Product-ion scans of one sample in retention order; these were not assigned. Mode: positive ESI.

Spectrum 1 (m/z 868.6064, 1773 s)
strong (>30%): 664.4557 496.2610 665.4594 663.4528 495.2689 440.2022
medium (5-30%): 439.1937 552.3345 497.2799 551.3289 608.3949 666.4443 105.0672 383.1394

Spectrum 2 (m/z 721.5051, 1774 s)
strong (>30%): 685.4274 721.5130
medium (5-30%): 663.4570 283.2553 495.2575 719.5012 341.3344 718.5378 355.2829 439.2072
weak (<5%): 383.1302 311.3362 295.2140 496.2888

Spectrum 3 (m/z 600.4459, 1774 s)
strong (>30%): 415.2664 408.2962 117.0895 291.2270 598.5170 441.3172 385.2140 465.3492 584.4675 349.2649 393.3111 411.3254 523.4048 407.3113

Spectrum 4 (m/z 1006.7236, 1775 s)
strong (>30%): 1006.7140 101.0573
medium (5-30%): 685.4310 663.4464 345.2325 551.3192 347.2370 989.7244 607.3964 990.6965 342.2057 293.1968 343.2545
weak (<5%): 329.2099

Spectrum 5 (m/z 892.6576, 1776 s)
strong (>30%): 877.6061 332.2298 341.3494 686.4138 878.6497 685.4063 267.0858 369.3846 681.3917 397.2259 516.5362 564.4182 575.5132 589.9679

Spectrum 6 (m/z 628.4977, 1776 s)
strong (>30%): 415.2549
medium (5-30%): 416.2495 626.5399 371.2160 101.0555
weak (<5%): 417.2699 611.4539 269.2184 283.2719 283.1558 593.3818 105.0649 547.4062 394.3589

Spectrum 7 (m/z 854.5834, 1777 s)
strong (>30%): 664.4534 495.2642 496.2731 663.4489 665.4551
medium (5-30%): 439.2010 440.2014 551.3162 552.3297 497.2622 383.1426 105.0721 608.3879 384.1480

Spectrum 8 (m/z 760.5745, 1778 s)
strong (>30%): 101.0667
medium (5-30%): 760.5728 102.0583 97.0714 547.3290
weak (<5%): 102.1232 96.0400 663.4305 369.3693 758.5295 439.1982 313.2104 548.3491 745.5451

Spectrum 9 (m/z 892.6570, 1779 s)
strong (>30%): 328.7378 877.6406 685.4277 486.2980 115.0787 101.0529 400.3843 876.6008 571.3353 594.5044 310.2031 387.2244 427.4061 407.2837

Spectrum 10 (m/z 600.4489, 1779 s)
strong (>30%): 291.2216 407.3096 349.2596 117.0909 598.4573 415.2449 465.3612 600.4440 523.3780 292.2132 115.0695 331.2141
medium (5-30%): 118.0950 598.6169

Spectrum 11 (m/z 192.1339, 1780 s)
strong (>30%): 105.0669
medium (5-30%): 103.0491 106.0706
weak (<5%): 122.0949 104.0551

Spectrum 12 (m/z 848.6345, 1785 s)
strong (>30%): 848.6298 832.5959
medium (5-30%): 831.6239 373.1973 133.0833 353.2044 833.6164 519.3407 329.3083 834.6678 398.2473 310.2018 420.3995 283.1768

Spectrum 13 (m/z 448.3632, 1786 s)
strong (>30%): 411.3523 269.2467 386.2715 445.3618 356.2834 337.2763 275.1952 325.3240 427.3226 273.1676 297.1803 409.2040 431.3808 281.0637

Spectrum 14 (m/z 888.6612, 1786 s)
strong (>30%): 394.2756 663.4425 664.4894 450.2677 685.4445 686.4277 324.2291 395.2866 406.2161 443.3324 685.6356 680.4202 415.2205 115.0681

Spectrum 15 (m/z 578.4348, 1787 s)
strong (>30%): 291.2132 407.2859 349.2543 465.3330 117.0870 575.5262 105.0651 425.3013 309.2192 540.4089
medium (5-30%): 576.3804 576.5000 283.2879 280.8922

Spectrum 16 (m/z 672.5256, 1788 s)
strong (>30%): 459.2769 672.5223
medium (5-30%): 460.2852 415.2479 670.5083 461.2878 655.5103
weak (<5%): 283.2605 327.2052 652.5145 653.4911 133.0788 372.2297 353.2034

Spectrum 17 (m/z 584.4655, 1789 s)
strong (>30%): 371.2267
medium (5-30%): 566.4205 101.0552 567.4288 372.2297 300.1592 556.4163 327.1966 283.1804 582.5742 568.4318 105.0772 412.3331
weak (<5%): 411.3578

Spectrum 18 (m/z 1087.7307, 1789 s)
strong (>30%): 425.2865
medium (5-30%): 423.3053 426.2910 424.3109 427.2836
weak (<5%): 429.2589 663.4504

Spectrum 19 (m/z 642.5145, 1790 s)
strong (>30%): 625.4603 375.3141 317.2699 335.2823 459.2757
medium (5-30%): 103.0317 626.4692 376.3236 273.2374 627.4537 394.3093 283.1669 393.3201 414.2729

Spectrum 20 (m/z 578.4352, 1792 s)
strong (>30%): 291.2127 349.2610 117.0890 407.3038 523.3887 576.5264
medium (5-30%): 465.3333 540.4025 466.3531 541.3871 309.2200 484.3897 415.3629 424.3135

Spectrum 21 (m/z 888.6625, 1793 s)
strong (>30%): 685.4410 331.2501 408.2989 687.4448
medium (5-30%): 873.6224 446.3096 229.2850 364.1846 372.2198 525.1964 855.7119 427.3392 505.3477 603.4918

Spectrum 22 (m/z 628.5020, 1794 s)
strong (>30%): 415.2521 628.4966
medium (5-30%): 416.2571 283.2526 611.4658
weak (<5%): 417.2547 327.2018 371.2401 309.1932 133.0867 101.0527 625.5482

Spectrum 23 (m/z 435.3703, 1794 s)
strong (>30%): 433.2994 269.2437 295.2157 381.3678 366.3145 416.2744 419.2375 418.3650 281.2091
medium (5-30%): 359.3901 377.3024 313.2665 102.1237 93.0641

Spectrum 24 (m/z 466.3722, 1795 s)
strong (>30%): 466.3730 283.1720 431.3472 451.3636 464.3252 450.3410 97.0622 377.3299 413.3203
medium (5-30%): 313.2704 408.3402 292.2210 411.3341 393.2833

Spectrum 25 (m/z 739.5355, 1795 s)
strong (>30%): 737.5277 551.5027 291.2003 736.5334 552.5029 663.4553 283.2752
medium (5-30%): 608.3744 341.3510 439.2097 664.4630 369.3707 284.1675 311.3102

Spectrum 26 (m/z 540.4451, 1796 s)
strong (>30%): 327.2003
medium (5-30%): 538.5908 328.2020 523.4156 505.4039 133.0829 105.0621 538.3817 117.0914
weak (<5%): 465.3629 378.2963 522.5143 524.4344 309.2285

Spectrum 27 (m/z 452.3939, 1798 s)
strong (>30%): 301.2755 435.3743 359.3042
medium (5-30%): 302.2678 133.0873 436.3776 414.2919 401.3451 283.1875 105.0585 437.3129 143.0757 433.3761 335.2875

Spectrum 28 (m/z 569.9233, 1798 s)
strong (>30%): 371.2189 553.4355
medium (5-30%): 567.6108 441.3503 269.2452 299.2635 372.2285 535.2953 567.3608 455.3499 425.3413 533.4628 551.4222 447.3974

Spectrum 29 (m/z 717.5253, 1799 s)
strong (>30%): 717.5181 291.2094 341.3362 465.3404 427.3699 699.5068 407.2919 309.1937 714.4840 411.3567 656.4909
medium (5-30%): 700.5267 283.2870 355.2611

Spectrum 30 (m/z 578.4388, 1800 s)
strong (>30%): 349.2607 291.2175 407.3000 117.0892 408.3014 465.3517 466.3446
medium (5-30%): 350.2595 523.3862 309.2292 541.4009 262.1951 115.0680 367.2691

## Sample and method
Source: Niallia circulans
MS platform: micrOTOF-Q II
Preparation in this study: Cultivation in A1 liquid medium, ethyl acetate extraction, LC-MS on micrOTOF-Q II.
Medium: A1 liquid medium
Material: culture extract
Extract: ethyl acetate
Dataset: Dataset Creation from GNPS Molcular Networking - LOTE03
